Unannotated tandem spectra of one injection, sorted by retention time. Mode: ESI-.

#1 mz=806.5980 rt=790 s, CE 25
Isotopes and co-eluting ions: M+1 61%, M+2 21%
strong (>30%): 100.932 115.919 158.975
weak (<5%): 99.924 255.234 398.898 429.365 453.426 529.018 548.108

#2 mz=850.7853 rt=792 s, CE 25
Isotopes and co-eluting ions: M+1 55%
strong (>30%): 303.234 367.358
medium (5-30%): 91.087 222.259 306.918 388.312 710.365

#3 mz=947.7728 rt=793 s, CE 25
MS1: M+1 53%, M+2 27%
strong (>30%): 100.932 115.919 158.975
medium (5-30%): 113.064 304.156 365.975

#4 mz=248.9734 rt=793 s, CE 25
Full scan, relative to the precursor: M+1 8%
strong (>30%): 248.973
weak (<5%): 112.984

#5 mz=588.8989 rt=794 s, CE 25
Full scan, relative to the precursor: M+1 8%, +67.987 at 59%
strong (>30%): 112.984 248.960
medium (5-30%): 98.046 275.117 314.170

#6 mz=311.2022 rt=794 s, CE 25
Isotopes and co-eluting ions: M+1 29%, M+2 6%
strong (>30%): 174.955 311.200
medium (5-30%): 146.961 149.096
weak (<5%): 88.892 202.181 269.907

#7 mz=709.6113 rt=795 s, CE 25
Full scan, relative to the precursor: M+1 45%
strong (>30%): 109.909 139.887 269.782 392.098

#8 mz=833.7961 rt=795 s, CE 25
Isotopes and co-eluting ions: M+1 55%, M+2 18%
strong (>30%): 184.160 244.080 259.177 392.931 605.463 654.949 734.758 746.762

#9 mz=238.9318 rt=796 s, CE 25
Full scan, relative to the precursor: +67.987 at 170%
strong (>30%): 102.955
medium (5-30%): 112.984 141.158 195.139

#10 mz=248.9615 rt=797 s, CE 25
strong (>30%): 112.984

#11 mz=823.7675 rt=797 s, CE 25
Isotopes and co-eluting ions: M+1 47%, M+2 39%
strong (>30%): 284.923 318.943 371.014 704.438

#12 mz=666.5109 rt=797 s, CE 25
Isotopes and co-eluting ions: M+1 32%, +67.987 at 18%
strong (>30%): 152.995 241.217 288.294 377.212 666.509
medium (5-30%): 78.957 357.168 395.220

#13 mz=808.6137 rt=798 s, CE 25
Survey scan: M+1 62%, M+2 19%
strong (>30%): 100.932 115.919 158.975
weak (<5%): 116.927 449.898

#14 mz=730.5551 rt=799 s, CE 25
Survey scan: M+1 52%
strong (>30%): 80.915
medium (5-30%): 78.917

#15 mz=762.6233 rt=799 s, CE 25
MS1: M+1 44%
strong (>30%): 112.984
weak (<5%): 97.124 117.056 124.935 404.659

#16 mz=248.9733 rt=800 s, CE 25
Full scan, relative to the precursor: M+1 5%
strong (>30%): 248.973
weak (<5%): 112.984

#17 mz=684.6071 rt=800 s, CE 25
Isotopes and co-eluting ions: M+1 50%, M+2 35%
strong (>30%): 111.016 137.953 149.194 152.155 395.318 605.203 617.005 684.604

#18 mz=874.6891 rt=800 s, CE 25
strong (>30%): 78.531 85.042 91.745 96.258 97.479 120.744 121.790 122.217 321.513 814.692

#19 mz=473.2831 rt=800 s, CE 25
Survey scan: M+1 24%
strong (>30%): 473.285
medium (5-30%): 77.596 78.239 97.475 97.482 123.210 145.224 147.004 198.329 315.561

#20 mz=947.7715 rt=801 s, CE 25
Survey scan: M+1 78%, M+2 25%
strong (>30%): 100.932 115.919 158.975
medium (5-30%): 104.882 230.164 459.470 901.587

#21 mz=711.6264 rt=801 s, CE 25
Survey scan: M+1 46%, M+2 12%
strong (>30%): 339.276 358.711 409.370 412.237 640.148

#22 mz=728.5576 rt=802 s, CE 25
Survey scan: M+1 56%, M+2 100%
strong (>30%): 78.917
weak (<5%): 80.915 166.909 196.917 281.249 608.214

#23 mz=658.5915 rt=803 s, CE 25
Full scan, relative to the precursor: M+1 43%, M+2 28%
strong (>30%): 97.476
medium (5-30%): 86.278 97.102 128.792 130.665 181.374 443.885 594.083

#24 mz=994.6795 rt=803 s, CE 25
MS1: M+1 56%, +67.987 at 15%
strong (>30%): 112.984
medium (5-30%): 180.973

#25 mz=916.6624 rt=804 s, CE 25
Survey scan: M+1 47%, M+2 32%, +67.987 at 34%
strong (>30%): 102.955
weak (<5%): 96.934 126.002 130.993 205.106 461.793 592.322 630.172

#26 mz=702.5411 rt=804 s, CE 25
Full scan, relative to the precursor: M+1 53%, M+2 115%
strong (>30%): 78.917
weak (<5%): 83.089 186.028 268.925 544.795 664.476

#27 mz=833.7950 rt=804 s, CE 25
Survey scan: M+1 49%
strong (>30%): 206.958 282.251 317.283 425.462 547.089 580.551 659.169 734.750 746.761 789.116

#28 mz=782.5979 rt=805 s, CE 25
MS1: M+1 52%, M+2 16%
strong (>30%): 100.932 115.919 158.975
weak (<5%): 99.925 102.955 238.932 305.986 306.920 399.260 515.838

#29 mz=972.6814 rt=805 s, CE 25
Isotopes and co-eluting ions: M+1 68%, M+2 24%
strong (>30%): 100.932 115.919 158.975
weak (<5%): 129.880 160.892

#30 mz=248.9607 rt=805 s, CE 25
strong (>30%): 112.984

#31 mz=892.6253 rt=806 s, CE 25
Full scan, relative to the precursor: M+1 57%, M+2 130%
strong (>30%): 78.917
weak (<5%): 144.106 292.189 315.323 343.337 389.986 458.302 638.816 734.404

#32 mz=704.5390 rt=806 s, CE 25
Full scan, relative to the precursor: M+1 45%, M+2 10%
strong (>30%): 80.915
medium (5-30%): 78.917 101.988 103.980 296.889 426.264 580.518 580.600
weak (<5%): 660.774

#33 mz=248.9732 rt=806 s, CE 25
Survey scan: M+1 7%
strong (>30%): 248.973
weak (<5%): 112.984

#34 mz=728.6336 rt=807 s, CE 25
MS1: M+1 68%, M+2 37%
strong (>30%): 78.917 80.915
medium (5-30%): 106.126 281.250 372.831

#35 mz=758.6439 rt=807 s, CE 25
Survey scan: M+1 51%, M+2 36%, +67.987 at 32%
strong (>30%): 722.668
medium (5-30%): 335.867 449.417 758.633

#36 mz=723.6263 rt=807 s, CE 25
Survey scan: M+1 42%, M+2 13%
strong (>30%): 199.878 208.830 269.287 298.321 370.170

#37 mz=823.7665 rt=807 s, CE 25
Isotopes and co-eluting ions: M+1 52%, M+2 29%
strong (>30%): 110.918 131.037 141.939 191.837 580.534 580.632 623.983 641.382

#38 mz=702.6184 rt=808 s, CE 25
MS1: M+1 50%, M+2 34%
strong (>30%): 78.917 97.477
medium (5-30%): 89.187 117.375 160.306 460.647 513.432

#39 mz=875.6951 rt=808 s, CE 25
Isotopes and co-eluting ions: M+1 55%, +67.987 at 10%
strong (>30%): 86.022 200.131 255.816 286.951 443.523 758.091

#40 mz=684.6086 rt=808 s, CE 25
strong (>30%): 82.004 110.023 201.073 208.125 344.890 356.688 402.789

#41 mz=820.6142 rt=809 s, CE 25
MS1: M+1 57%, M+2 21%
strong (>30%): 115.920 158.974
medium (5-30%): 100.932 148.035 169.879 471.809 768.339

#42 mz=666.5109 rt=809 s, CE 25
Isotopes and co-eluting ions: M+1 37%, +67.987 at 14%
strong (>30%): 152.995 241.217 377.210 666.506
medium (5-30%): 267.232 288.291 395.220 410.400 422.405 585.666

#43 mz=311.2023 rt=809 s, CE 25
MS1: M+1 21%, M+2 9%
strong (>30%): 174.956 311.199
medium (5-30%): 146.960 149.097 293.213
weak (<5%): 203.880

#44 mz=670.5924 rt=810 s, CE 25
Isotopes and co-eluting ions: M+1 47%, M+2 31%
strong (>30%): 132.909 348.131 389.748 455.000 604.195 618.620

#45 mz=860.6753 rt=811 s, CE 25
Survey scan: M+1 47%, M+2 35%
strong (>30%): 800.671 860.667
medium (5-30%): 95.016 135.090 197.106 248.961 443.875 556.844 708.638

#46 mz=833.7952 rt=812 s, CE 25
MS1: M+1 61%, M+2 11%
strong (>30%): 484.367 522.625 589.604 734.759

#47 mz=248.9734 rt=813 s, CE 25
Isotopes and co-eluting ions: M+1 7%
strong (>30%): 248.973
weak (<5%): 112.984

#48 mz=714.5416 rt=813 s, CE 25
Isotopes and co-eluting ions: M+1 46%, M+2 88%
strong (>30%): 78.917
medium (5-30%): 102.955 238.932
weak (<5%): 131.117 306.920

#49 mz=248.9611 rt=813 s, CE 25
strong (>30%): 112.984

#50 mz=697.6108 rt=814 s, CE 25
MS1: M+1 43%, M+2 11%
strong (>30%): 113.092 179.222 410.267

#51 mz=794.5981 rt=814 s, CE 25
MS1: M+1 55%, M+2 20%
strong (>30%): 100.932 115.919 158.975
medium (5-30%): 168.832 397.950 423.357

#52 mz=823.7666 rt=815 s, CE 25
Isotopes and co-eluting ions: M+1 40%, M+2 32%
strong (>30%): 187.009 189.855 272.806 456.966

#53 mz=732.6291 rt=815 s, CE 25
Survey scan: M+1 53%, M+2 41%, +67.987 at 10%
strong (>30%): 696.650
medium (5-30%): 230.058 240.140 242.075 327.111 577.176 577.600 650.805 686.557

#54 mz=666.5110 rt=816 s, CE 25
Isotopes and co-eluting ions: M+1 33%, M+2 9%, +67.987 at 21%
strong (>30%): 152.995 241.216 288.294 377.210
medium (5-30%): 78.957 395.220 666.514

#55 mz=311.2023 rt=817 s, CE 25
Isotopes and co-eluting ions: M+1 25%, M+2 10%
strong (>30%): 174.955 311.199
medium (5-30%): 146.960 149.096 293.215
weak (<5%): 77.004 122.894 212.866 231.057 264.718

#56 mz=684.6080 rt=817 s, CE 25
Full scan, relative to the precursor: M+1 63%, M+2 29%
strong (>30%): 134.828 157.130 242.896 355.993

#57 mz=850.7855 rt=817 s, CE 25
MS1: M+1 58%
strong (>30%): 77.047 163.079 175.196 238.932 286.171 374.908 662.063 704.350

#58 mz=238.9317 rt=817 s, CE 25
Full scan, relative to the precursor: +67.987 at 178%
strong (>30%): 102.955
medium (5-30%): 112.984 147.187 195.139

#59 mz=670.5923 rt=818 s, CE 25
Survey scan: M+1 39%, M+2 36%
strong (>30%): 120.136 124.898 141.902 576.484

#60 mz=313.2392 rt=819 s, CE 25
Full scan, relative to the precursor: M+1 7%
strong (>30%): 75.007 313.239
medium (5-30%): 105.845 255.234

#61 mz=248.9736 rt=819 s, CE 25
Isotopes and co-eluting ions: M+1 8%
strong (>30%): 248.973
weak (<5%): 112.984

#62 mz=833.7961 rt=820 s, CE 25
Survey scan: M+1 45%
strong (>30%): 97.001 212.794 364.091 384.746 746.759

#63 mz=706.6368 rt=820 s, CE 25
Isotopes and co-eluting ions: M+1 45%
strong (>30%): 80.915 91.946 230.990 660.631

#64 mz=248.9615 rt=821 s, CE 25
strong (>30%): 112.984

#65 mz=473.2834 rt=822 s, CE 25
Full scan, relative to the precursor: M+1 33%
strong (>30%): 473.282
weak (<5%): 109.146 311.196 403.458

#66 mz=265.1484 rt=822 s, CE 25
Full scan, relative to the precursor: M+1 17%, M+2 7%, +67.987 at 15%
strong (>30%): 265.148
medium (5-30%): 96.958 219.844
weak (<5%): 175.897

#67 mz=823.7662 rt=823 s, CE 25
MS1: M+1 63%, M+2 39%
strong (>30%): 126.938 192.862 237.109 345.845 729.132

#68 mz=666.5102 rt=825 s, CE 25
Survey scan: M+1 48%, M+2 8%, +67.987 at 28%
strong (>30%): 152.995 241.217 288.292 377.210
medium (5-30%): 78.957 346.859 395.219 666.506

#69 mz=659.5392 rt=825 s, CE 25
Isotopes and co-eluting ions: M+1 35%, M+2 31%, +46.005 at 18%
strong (>30%): 311.338 351.038 409.782 498.225

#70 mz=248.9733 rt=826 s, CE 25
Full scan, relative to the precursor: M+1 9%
strong (>30%): 248.973
weak (<5%): 112.984

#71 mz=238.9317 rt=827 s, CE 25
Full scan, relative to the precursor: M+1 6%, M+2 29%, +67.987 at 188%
strong (>30%): 102.955
medium (5-30%): 112.984 195.138
weak (<5%): 80.061 167.085 185.219

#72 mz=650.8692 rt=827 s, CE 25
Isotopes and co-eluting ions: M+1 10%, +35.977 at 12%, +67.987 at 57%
strong (>30%): 174.955 242.944 310.931
medium (5-30%): 450.714 468.886

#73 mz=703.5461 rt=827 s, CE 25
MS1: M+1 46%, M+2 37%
strong (>30%): 86.137 90.483 92.289 125.186 221.167 293.912 555.753

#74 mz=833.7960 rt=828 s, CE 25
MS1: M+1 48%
strong (>30%): 120.036 342.246 358.028 538.555 589.984 634.138 734.767 746.763

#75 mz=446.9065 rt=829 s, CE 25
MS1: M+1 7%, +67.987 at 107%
strong (>30%): 174.955 242.943
medium (5-30%): 97.479 99.655 119.758 215.881

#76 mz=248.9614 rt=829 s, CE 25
strong (>30%): 112.984

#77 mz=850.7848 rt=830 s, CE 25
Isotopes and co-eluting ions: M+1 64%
strong (>30%): 102.955 105.965 229.770 243.144 275.870 306.918 533.399

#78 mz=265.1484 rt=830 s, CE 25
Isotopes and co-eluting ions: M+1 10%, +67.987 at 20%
strong (>30%): 265.148
medium (5-30%): 82.118 96.958 219.845 230.011

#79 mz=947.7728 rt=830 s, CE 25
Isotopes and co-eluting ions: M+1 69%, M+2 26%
strong (>30%): 100.932 115.919 158.974
medium (5-30%): 259.935 305.064 373.177 543.531

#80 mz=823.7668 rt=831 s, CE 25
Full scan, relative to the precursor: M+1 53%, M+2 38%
strong (>30%): 158.975 181.820 268.320 428.203 454.431

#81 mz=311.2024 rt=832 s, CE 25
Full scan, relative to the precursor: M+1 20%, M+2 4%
strong (>30%): 174.955 311.199
medium (5-30%): 146.960 149.096
weak (<5%): 145.997 265.089 279.962

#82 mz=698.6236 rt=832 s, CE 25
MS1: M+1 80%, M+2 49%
strong (>30%): 112.112 194.768 426.407 532.316

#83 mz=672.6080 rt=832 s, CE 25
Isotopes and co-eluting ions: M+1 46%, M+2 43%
strong (>30%): 97.479 112.984
medium (5-30%): 96.807 210.677 277.683 475.288

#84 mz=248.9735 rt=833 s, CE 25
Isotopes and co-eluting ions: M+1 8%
strong (>30%): 248.973
weak (<5%): 112.984

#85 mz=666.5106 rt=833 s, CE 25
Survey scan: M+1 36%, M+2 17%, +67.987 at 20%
strong (>30%): 152.995 241.217 288.292 377.210 666.508
medium (5-30%): 78.957 369.968 384.303 395.222 502.132

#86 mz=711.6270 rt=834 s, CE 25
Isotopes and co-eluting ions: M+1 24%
strong (>30%): 97.477
medium (5-30%): 121.168 125.394 150.383 161.574 232.392

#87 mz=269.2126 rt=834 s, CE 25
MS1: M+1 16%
strong (>30%): 269.212
medium (5-30%): 163.895

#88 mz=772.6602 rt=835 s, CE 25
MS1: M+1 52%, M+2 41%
strong (>30%): 736.685
medium (5-30%): 422.411 475.242 645.232 698.743 721.244 755.026 772.660

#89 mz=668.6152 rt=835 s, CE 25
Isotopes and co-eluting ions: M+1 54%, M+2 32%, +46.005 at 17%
strong (>30%): 84.522 97.478 146.213 232.833

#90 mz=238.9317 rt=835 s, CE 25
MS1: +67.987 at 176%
strong (>30%): 102.955
medium (5-30%): 112.984 195.140

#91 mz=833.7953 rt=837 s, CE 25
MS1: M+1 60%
strong (>30%): 120.017 445.032 645.729 734.762 746.769 797.768

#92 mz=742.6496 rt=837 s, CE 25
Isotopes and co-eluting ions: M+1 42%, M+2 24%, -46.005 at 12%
strong (>30%): 83.951 240.257 281.248 293.050 499.523

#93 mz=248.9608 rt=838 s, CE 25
strong (>30%): 112.984

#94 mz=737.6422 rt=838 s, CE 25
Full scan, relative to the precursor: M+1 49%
strong (>30%): 343.400 544.566 546.001 573.355

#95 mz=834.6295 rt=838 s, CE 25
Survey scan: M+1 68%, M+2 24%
strong (>30%): 100.932 115.919 158.974
medium (5-30%): 82.984 130.845 283.264 309.847 463.558

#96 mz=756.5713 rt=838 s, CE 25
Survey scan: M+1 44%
strong (>30%): 80.915
medium (5-30%): 78.917 753.302
weak (<5%): 116.924 134.826 152.933 356.983

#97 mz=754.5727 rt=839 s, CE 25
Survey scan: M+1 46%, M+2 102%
strong (>30%): 78.917
weak (<5%): 90.092 120.855 366.181 399.180 477.556 529.809 683.277 704.084 727.003

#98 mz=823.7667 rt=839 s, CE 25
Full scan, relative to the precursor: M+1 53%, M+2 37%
strong (>30%): 81.966 141.948 165.072 171.962 340.144 412.159

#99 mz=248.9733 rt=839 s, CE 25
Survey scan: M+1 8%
strong (>30%): 248.973
weak (<5%): 112.984

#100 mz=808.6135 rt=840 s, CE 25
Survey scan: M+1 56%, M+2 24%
strong (>30%): 100.932 115.919 158.975
weak (<5%): 99.924 116.927 160.892

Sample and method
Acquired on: Thermo Q Exactive Orbitrap
Sample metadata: method: negative ion mode; run type: pooled QC; material: Renal cancer cells (RCC4); chromatography: Reversed phase; ACQUITY UPLC CSH C18 (150 x 2.1mm,1.7um); sample source: Renal cancer cells (RCC4) Factor Value[Ion
Project: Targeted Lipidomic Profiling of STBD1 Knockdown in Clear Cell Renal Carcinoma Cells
